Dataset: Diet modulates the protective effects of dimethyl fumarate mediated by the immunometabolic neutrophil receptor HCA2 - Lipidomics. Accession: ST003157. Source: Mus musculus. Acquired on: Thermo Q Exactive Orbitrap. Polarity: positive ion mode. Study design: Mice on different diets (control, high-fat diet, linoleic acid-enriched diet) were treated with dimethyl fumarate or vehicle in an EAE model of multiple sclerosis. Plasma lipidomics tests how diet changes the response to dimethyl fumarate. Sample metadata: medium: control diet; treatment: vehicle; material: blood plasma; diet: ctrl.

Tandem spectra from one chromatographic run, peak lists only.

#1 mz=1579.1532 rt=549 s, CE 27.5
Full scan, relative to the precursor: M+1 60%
strong (>30%): 184.0740
weak (<5%): 185.0778 198.0893 575.5073 478.3333 817.3754 125.0000 1499.2826 378.9861 299.1233 321.3594 210.7374 153.5639 232.4704 267.6458 249.5684 173.6442

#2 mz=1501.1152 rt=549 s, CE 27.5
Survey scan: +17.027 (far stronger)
strong (>30%): 184.0739
medium (5-30%): 185.0783
weak (<5%): 1048.7229 905.6494 128.4470 233.1751 213.0023 210.5734 283.7250 394.4535 188.9939 106.8582 104.9964 179.4311

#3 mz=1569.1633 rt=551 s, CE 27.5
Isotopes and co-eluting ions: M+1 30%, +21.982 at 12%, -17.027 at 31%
strong (>30%): 184.0741
medium (5-30%): 185.0774
weak (<5%): 125.0003 784.5875 198.0893 785.5891 186.0783

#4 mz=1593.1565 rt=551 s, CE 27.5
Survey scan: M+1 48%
strong (>30%): 184.0740
medium (5-30%): 185.0776
weak (<5%): 125.0000 198.0896 834.6041

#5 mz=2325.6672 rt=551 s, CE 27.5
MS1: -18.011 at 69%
strong (>30%): 184.0739 597.4877
medium (5-30%): 598.4901 780.5591 781.5630 721.4788 722.4868 623.5038 599.4983 624.5076 807.5820 198.0898 806.5823 782.5616 576.5109 747.5046 723.4911 575.5054

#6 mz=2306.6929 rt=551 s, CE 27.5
strong (>30%): 597.4878 184.0740 780.5529 198.0899 502.3292 781.5571 721.4852 575.5069 598.4944 478.3311
medium (5-30%): 722.4879 796.5226 623.5045 599.4949 1076.7510 1157.3340 778.0479 1169.8365

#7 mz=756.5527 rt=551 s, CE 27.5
strong (>30%): 184.0740
weak (<5%): 91.9493 91.9552 86.0971 303.1297 647.2157 498.1254 185.0761 55.9859 72.0409

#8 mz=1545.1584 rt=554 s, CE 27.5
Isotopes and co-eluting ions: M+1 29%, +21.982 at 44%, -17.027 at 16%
strong (>30%): 184.0740
medium (5-30%): 185.0774 186.0783
weak (<5%): 125.0002 198.0894 502.3301 759.5650 478.3303 785.5866 760.5709

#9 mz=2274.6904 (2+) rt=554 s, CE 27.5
strong (>30%): 758.5724
medium (5-30%): 759.5716 1516.1328 1517.1384 772.5952 3399.7729 3227.7839
weak (<5%): 730.7302 516.8276 555.8425 348.5207 320.3298

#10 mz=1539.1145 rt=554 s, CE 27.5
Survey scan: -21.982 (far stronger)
strong (>30%): 597.4871 146.9822 721.4798 598.4902 780.5536
medium (5-30%): 575.5049 722.4836 781.5573 576.5087 198.0896 184.0739
weak (<5%): 465.2364 599.4936 147.9853 188.0088 723.4806 263.2381 524.3112

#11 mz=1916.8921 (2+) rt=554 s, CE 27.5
strong (>30%): 780.5540 597.4871 721.4802 781.5568
medium (5-30%): 598.4902 722.4841 575.5059 1538.1178
weak (<5%): 1539.1196 576.5059 782.5613 772.5861 465.2393 599.4901 723.4837 524.3120 773.5901 1540.1086

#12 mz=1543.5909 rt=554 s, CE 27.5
strong (>30%): 184.0738
medium (5-30%): 185.0772
weak (<5%): 125.0001 198.0894

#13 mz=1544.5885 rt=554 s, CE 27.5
strong (>30%): 184.0740
medium (5-30%): 185.0774
weak (<5%): 125.0002 186.0783 198.0895 759.5743 785.5919 502.3305

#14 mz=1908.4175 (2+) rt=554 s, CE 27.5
strong (>30%): 758.5720 780.5515 597.4860
medium (5-30%): 721.4781 781.5529 759.5773 784.5901 722.4897 598.4930 1516.1239 575.5100 782.5608 1542.1367 1517.1490 2455.3435 502.3323 1528.6066 507.7522

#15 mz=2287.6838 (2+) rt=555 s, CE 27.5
strong (>30%): 758.5712 780.5540 597.4888 721.4763 781.5555
medium (5-30%): 759.5817 722.4788 1542.1415 1474.7515 2255.0991 1601.3521 784.6036 2591.0154 782.5670 598.4928 507.7200 740.8199 3923.3774

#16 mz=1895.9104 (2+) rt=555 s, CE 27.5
strong (>30%): 758.5718
medium (5-30%): 759.5671 1516.1438 1517.1385 1965.7979 721.4808
weak (<5%): 499.7840

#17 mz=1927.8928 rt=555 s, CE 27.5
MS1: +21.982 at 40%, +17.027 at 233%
strong (>30%): 502.3301 184.0737 478.3283 198.0899 796.5262
medium (5-30%): 777.5472 1169.8304 1076.7632 790.5507 820.5260 1169.3429 575.5060 503.3349 521.3061 649.4291 504.3474 597.4859 920.5114

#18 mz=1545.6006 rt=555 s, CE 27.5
strong (>30%): 184.0739
medium (5-30%): 185.0774 186.0782
weak (<5%): 125.0002 198.0896 759.5776 760.5834 785.5895

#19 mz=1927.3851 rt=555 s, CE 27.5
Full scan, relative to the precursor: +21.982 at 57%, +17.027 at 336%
strong (>30%): 184.0739 502.3319 478.3277
medium (5-30%): 198.0892 575.5043 649.4267 1169.3326 796.5201 478.2661 597.4878 504.3368 1156.3466 1308.2257 576.5164 820.5203 344.8671 266.4538
weak (<5%): 217.3787

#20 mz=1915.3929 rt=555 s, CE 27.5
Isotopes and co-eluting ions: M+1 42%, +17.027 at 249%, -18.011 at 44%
strong (>30%): 184.0740 502.3292 478.3313
medium (5-30%): 198.0893 1157.3374 575.5047 796.5248 1156.8248 503.3390 1052.7704 1157.8274 778.5443 1077.3170 778.0394 634.8425 777.5385 908.1142 350.5134

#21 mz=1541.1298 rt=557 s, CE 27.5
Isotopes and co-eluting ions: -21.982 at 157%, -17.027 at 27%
strong (>30%): 184.0739
medium (5-30%): 146.9822
weak (<5%): 597.4874 185.0775 125.0002 198.0894 598.4911 721.4797 780.5530 502.3293 758.5725 722.4841 781.5581 575.5048 599.4933 782.5608

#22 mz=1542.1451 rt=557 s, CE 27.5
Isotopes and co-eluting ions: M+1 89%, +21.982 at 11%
strong (>30%): 184.0740
weak (<5%): 125.0001 758.5732 198.0896 784.5867

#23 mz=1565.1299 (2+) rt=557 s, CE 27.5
strong (>30%): 597.4869 780.5539 623.5027 806.5694 721.4804 747.4957 807.5729 624.5060 781.5566 598.4904 748.4996 722.4830
medium (5-30%): 575.5052 601.5197 576.5090 602.5251 465.2389 782.5653

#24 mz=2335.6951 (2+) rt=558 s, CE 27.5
strong (>30%): 780.5545 806.5695 721.4810 597.4877 747.4951 623.5037 781.5560
medium (5-30%): 807.5746 722.4824 598.4908 624.5057 575.5031 601.5193 748.4925 1564.1429 782.5630 804.5577 1565.1223

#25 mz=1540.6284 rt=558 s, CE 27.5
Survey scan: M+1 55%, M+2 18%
strong (>30%): 184.0739
medium (5-30%): 146.9822 597.4865 598.4904 721.4785
weak (<5%): 780.5536 198.0897 125.0001 781.5579 722.4826 782.5632 599.4928 502.3306 575.5053 723.4890 576.5088 758.5690 623.5036

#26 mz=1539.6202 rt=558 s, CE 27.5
strong (>30%): 184.0739 146.9822 597.4871 598.4910 721.4796 722.4823 780.5534 781.5572
medium (5-30%): 575.5052 576.5087 198.0901 599.4929 782.5635
weak (<5%): 723.4819 465.2369 125.0004 147.9855 758.5645

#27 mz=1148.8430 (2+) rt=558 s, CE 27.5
strong (>30%): 184.0737
medium (5-30%): 1097.5691 1228.9083 2027.3975 1403.4216 597.4948 427.1335 201.8226 356.5859 366.7604 371.0090 380.6687 323.3415 189.5541

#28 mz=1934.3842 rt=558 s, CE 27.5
strong (>30%): 184.0739
medium (5-30%): 597.4875 146.9821 780.5555 598.4902 721.4807 623.5040 185.0769 781.5560 747.4984 722.4789
weak (<5%): 575.5061 198.0899 758.5682 784.5898 806.5682 624.5103 599.4948

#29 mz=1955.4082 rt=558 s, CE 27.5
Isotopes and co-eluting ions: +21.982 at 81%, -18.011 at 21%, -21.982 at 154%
strong (>30%): 597.4869 146.9824 623.5041 780.5505 721.4847 806.5687 184.0740 747.4938
medium (5-30%): 198.0892 575.5065 621.4877 601.5259 598.4905 624.5074 722.4775 647.5012 502.3321 1052.9664

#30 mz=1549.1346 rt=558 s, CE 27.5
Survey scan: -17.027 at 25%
strong (>30%): 184.0740
medium (5-30%): 146.9817 597.4896 575.5091
weak (<5%): 185.0766 198.0894 1099.1021 502.3351 124.9997 521.8201 184.9899 260.8861 150.2015 135.1923 108.8684 128.5391 122.8090 127.4543

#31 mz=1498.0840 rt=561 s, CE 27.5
strong (>30%): 184.0740
medium (5-30%): 185.0770
weak (<5%): 125.0005 758.5691 759.5673 1454.8220 320.9516

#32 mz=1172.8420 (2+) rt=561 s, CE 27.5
strong (>30%): 597.4871 780.5540 721.4803 623.5029 806.5693
medium (5-30%): 781.5580 598.4901 747.4962 575.5056 722.4833 624.5072 807.5751 748.4990 601.5245 576.5095 465.2400
weak (<5%): 198.0894 1852.1827

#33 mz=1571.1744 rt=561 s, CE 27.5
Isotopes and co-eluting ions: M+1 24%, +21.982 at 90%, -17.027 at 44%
strong (>30%): 184.0740
medium (5-30%): 185.0775
weak (<5%): 186.0784 198.0897 125.0003 785.5996 146.9819 502.3357 597.4903 786.5988 623.5094 503.3391 780.5587 747.5095 721.4827

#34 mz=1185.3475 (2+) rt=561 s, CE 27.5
strong (>30%): 623.5025 806.5700 747.4955 597.4873 780.5532 721.4794
medium (5-30%): 624.5073 807.5724 601.5201 748.4967 781.5528 598.4919 575.5048 722.4824 602.5234 198.0892
weak (<5%): 465.2400 576.5094

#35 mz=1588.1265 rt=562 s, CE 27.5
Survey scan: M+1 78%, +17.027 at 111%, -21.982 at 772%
strong (>30%): 146.9820 184.0736 623.5011 597.4872 621.4920 806.5762 647.5071 721.4929 780.5576
medium (5-30%): 747.4986 575.5132 601.5305 745.4880 771.4937 198.0904 722.4913 961.6787 970.6071

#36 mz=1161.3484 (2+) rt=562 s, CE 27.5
strong (>30%): 184.0739 597.4893 780.5563
medium (5-30%): 598.4911 1415.2239 797.9995 705.4266 623.5066 845.8664 1204.7388 660.6957 726.2797 387.7839 189.4303

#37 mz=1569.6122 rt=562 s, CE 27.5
strong (>30%): 184.0739
medium (5-30%): 185.0774
weak (<5%): 125.0003 785.5911 784.5901 198.0896

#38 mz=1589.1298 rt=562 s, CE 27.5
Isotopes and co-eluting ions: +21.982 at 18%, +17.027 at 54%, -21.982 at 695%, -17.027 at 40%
strong (>30%): 146.9821 623.5053 597.4833 184.0744 598.4932 624.5082 621.4893 647.5079 721.4795 747.5013 806.5758
medium (5-30%): 748.5025 780.5558 622.4941 771.5105 745.4791 1509.6022 804.5580

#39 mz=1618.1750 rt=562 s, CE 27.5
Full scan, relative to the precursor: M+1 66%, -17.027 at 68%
strong (>30%): 184.0739
medium (5-30%): 146.9817 597.4937 598.4875
weak (<5%): 1386.8220 576.5015 198.0896 381.1752 240.7251 202.8263 204.8140 154.9815 131.5400 124.9995 152.9517

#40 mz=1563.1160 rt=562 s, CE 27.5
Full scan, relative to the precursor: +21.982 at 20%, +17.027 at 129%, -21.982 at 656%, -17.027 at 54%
strong (>30%): 597.4871 146.9823 721.4769 184.0738 621.4899 780.5573 623.5098 745.4862
medium (5-30%): 622.4926 598.4943 575.5071 747.5018 722.4857 746.4852 750.0524 719.5677 198.0901 415.0453

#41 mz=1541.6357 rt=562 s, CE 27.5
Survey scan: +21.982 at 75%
strong (>30%): 184.0739
weak (<5%): 125.0004 758.5724 784.5885 146.9819 198.0895 597.4841 185.0774

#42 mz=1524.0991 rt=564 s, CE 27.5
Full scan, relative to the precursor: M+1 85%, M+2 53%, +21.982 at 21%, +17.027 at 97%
strong (>30%): 184.0739
weak (<5%): 758.5710 125.0003 146.9821 1508.0098

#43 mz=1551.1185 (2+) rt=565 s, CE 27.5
strong (>30%): 780.5542 597.4865 721.4804 784.5906 785.5962 806.5619 623.5051
medium (5-30%): 747.4950 575.5038 598.4900 722.4879 781.5538 1926.1635 2646.2207 2138.6228 1304.2025 804.5564 2174.8367

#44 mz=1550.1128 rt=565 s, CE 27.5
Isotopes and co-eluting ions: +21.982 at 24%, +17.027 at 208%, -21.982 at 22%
strong (>30%): 184.0739
medium (5-30%): 146.9825
weak (<5%): 784.5847 124.9999 597.4894 780.5562 767.9805 513.8889 206.4055 271.7840

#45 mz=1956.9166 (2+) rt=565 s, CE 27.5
strong (>30%): 806.5704 780.5514 623.5046 597.4861 721.4796 747.4957
medium (5-30%): 807.5708 781.5586 624.5084 722.4838 598.4908 748.5036 601.5236 575.5059 1564.0883 2787.5857 782.5721 2265.4990

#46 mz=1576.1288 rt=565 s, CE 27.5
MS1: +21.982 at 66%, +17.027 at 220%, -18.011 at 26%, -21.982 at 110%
strong (>30%): 184.0741 146.9826 597.4915
medium (5-30%): 780.5569 624.4991 747.5049 623.5089 721.4856 806.5715 1279.1781 1309.2615 289.2139 146.9916 199.4134 157.7495 136.5630 143.5018

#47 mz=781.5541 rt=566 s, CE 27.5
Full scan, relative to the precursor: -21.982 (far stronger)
strong (>30%): 146.9822 598.4907 86.0967
medium (5-30%): 184.0740 576.5083 722.4846 597.4855 147.9855
weak (<5%): 781.5552 81.0702 87.1000 95.0857 466.2416 575.5022 109.1015 91.9485 123.1171 465.2359

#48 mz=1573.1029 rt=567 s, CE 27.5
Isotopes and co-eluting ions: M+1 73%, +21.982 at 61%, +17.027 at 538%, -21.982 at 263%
strong (>30%): 184.0741 146.9825 623.5045
medium (5-30%): 597.4884 806.5714 624.5052 780.5558 747.4955 748.5001 598.4946 1291.1422 1312.0748 604.5156 1249.0739 885.0926 860.6892 1282.3024 1054.4485

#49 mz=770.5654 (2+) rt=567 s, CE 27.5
strong (>30%): 184.0739
weak (<5%): 1166.3951 806.2152 521.2072 421.5463 157.5970 185.0762

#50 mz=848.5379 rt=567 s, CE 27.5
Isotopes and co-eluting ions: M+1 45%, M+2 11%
strong (>30%): 146.9823 597.4879 184.0741 721.4801 86.0967
medium (5-30%): 780.5544 575.5039 185.0777
weak (<5%): 186.0777 91.9538 465.2390 67.0544 95.0862 81.0701 220.8602 107.1421 239.2129

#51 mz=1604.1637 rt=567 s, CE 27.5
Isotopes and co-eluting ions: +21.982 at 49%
strong (>30%): 184.0739
medium (5-30%): 146.9818 597.4872 624.5123
weak (<5%): 623.5013 574.8801 1301.9259 679.4150 184.5575 278.0570 213.6409 206.2583 190.8482 125.0005 150.1298

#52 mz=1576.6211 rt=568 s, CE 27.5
strong (>30%): 184.0741 146.9820 597.4865 780.5564
medium (5-30%): 635.5034 623.5048 721.4825 575.5003 1159.6461 198.0897 818.5617 255.8014 167.8522
weak (<5%): 120.3599 147.4984

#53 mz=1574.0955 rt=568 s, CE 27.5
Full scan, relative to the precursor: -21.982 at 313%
strong (>30%): 184.0739
medium (5-30%): 146.9819 623.5015 806.5754 597.4886 807.5778 624.5087 793.2243 601.5186 544.6757 553.3154 198.0896 375.3207
weak (<5%): 229.1988 227.4646 175.0337 210.9187 136.7695

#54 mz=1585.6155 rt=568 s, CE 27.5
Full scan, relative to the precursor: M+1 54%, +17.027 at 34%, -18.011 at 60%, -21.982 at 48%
strong (>30%): 146.9821 184.0736 597.4875 780.5565 721.4824 592.5302 623.5036
medium (5-30%): 598.4921 781.5601 716.5135 570.7479 1519.5353 337.6865 461.3970 269.3528 183.7344

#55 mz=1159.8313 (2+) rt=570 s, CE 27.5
strong (>30%): 597.4821 780.5554 184.0737 507.5064 554.9222 321.8740 288.9350 212.6030 165.5456 178.2689

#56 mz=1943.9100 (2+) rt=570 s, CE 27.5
strong (>30%): 775.6003 592.5286 776.6028 780.5499 716.5278 717.5325 593.5354 597.4904
medium (5-30%): 747.4930 598.4919 806.5643 570.5518 721.4783 3459.5005 1912.6017 781.5613 777.6030 1735.9131

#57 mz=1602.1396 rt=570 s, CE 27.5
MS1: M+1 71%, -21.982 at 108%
strong (>30%): 184.0739 146.9823
medium (5-30%): 775.6041 635.5038 592.5362 721.4788 780.5617 593.5364 597.4868 623.5024 598.4939 781.5707 776.6069 1329.2577 198.0891 382.2938 322.2418 408.0519

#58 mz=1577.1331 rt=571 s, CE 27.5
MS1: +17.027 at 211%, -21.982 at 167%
strong (>30%): 184.0739
medium (5-30%): 146.9824 635.5068 592.5320 775.6033 597.4927 598.5018 716.5309 185.0774 719.2467 780.5513 636.5072 198.0900
weak (<5%): 124.9997 150.0385 218.2441 233.0228 179.3256

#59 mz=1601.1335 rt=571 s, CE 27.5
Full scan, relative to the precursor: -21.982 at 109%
strong (>30%): 184.0739 146.9818 592.5336
medium (5-30%): 597.4868 775.6014 716.5204 780.5532 781.5540 623.5043 1065.2843 819.5818 886.1173 198.0898 598.4901 570.5539 248.7558 290.6934 186.5150

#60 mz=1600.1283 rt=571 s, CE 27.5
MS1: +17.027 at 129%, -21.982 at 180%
strong (>30%): 184.0741 146.9822
medium (5-30%): 775.6027 592.5337 597.4898 716.5285 850.6146 1214.2029 965.6672 429.7669 328.3311 262.1323 240.9853 322.9137 315.6776 146.9916 199.5158 197.2444

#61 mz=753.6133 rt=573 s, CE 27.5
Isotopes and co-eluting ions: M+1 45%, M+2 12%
strong (>30%): 184.0740
weak (<5%): 86.0966 124.9999 91.9504

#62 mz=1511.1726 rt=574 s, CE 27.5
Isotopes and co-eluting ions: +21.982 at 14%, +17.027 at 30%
strong (>30%): 184.0740
weak (<5%): 125.0003 758.5721 753.6179 198.0894 185.0770

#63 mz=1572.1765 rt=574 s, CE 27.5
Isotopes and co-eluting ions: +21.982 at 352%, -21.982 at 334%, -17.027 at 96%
strong (>30%): 184.0739
medium (5-30%): 185.0778 186.0778
weak (<5%): 124.9999 146.9820 198.0896 818.5988 1462.3169 591.0764 592.5270 400.7454 166.0620 225.3137 165.5071 130.2127 157.8209 149.4791 120.7935

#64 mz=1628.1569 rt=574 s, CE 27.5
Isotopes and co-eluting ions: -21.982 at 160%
strong (>30%): 184.0739
medium (5-30%): 304.7155 276.5868

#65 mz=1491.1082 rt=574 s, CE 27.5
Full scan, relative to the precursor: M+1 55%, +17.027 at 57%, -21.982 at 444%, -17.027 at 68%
strong (>30%): 146.9821 716.5211 592.5310 775.5869 1046.0685 308.3398 1163.8112 405.0393 423.8773 1354.9113 174.7924 121.9153

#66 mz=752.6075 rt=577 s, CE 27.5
strong (>30%): 184.0741
weak (<5%): 86.0967 125.0002

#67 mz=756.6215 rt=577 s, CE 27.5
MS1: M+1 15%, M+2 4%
strong (>30%): 184.0740 185.0775
medium (5-30%): 186.0784
weak (<5%): 86.0967 187.0816 87.1001 125.0001 91.9507 60.0812

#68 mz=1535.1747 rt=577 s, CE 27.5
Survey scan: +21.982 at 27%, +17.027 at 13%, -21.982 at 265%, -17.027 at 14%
strong (>30%): 184.0739
weak (<5%): 125.0004 185.0771 782.5669 162.2248 324.7977

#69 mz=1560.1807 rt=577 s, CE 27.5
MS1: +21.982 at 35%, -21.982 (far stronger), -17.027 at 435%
strong (>30%): 184.0740
weak (<5%): 146.9817 623.5089 808.5850 124.9996 1192.8973 592.5276 184.0982 313.5310 593.5435 367.8884 198.0892 245.0651 185.0771 244.3587 273.9430

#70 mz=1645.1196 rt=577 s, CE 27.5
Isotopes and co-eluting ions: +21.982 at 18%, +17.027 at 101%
strong (>30%): 184.0740
medium (5-30%): 185.0767
weak (<5%): 124.9998 184.0982 616.7537 842.4007 382.6843 813.1424 303.9671 382.2874

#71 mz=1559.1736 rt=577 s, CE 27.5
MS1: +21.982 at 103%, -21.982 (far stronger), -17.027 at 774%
strong (>30%): 184.0740
medium (5-30%): 623.5046 592.5322 146.9815 716.5243 1149.8975 806.5640 775.5947 747.4980
weak (<5%): 720.9199 185.0771 422.6911 406.8726 124.9996 242.8545 309.6041 181.4593 133.4322

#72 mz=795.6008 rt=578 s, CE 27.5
strong (>30%): 184.0740
medium (5-30%): 185.0776 186.0786
weak (<5%): 86.0968 91.9537 187.0806 91.9481 125.0004 236.1352 412.4007 436.9803 87.1001 523.8791 218.0402 335.9125 110.8934 63.0951

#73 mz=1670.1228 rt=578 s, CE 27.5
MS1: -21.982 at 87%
strong (>30%): 184.0738
medium (5-30%): 1604.2112 1036.6852 1120.4276 709.9562 292.2300 314.8906
weak (<5%): 236.7001 125.5462 119.1072

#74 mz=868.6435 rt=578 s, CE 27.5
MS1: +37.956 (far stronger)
strong (>30%): 184.0741
medium (5-30%): 91.9538 91.9480 692.7327 667.1269
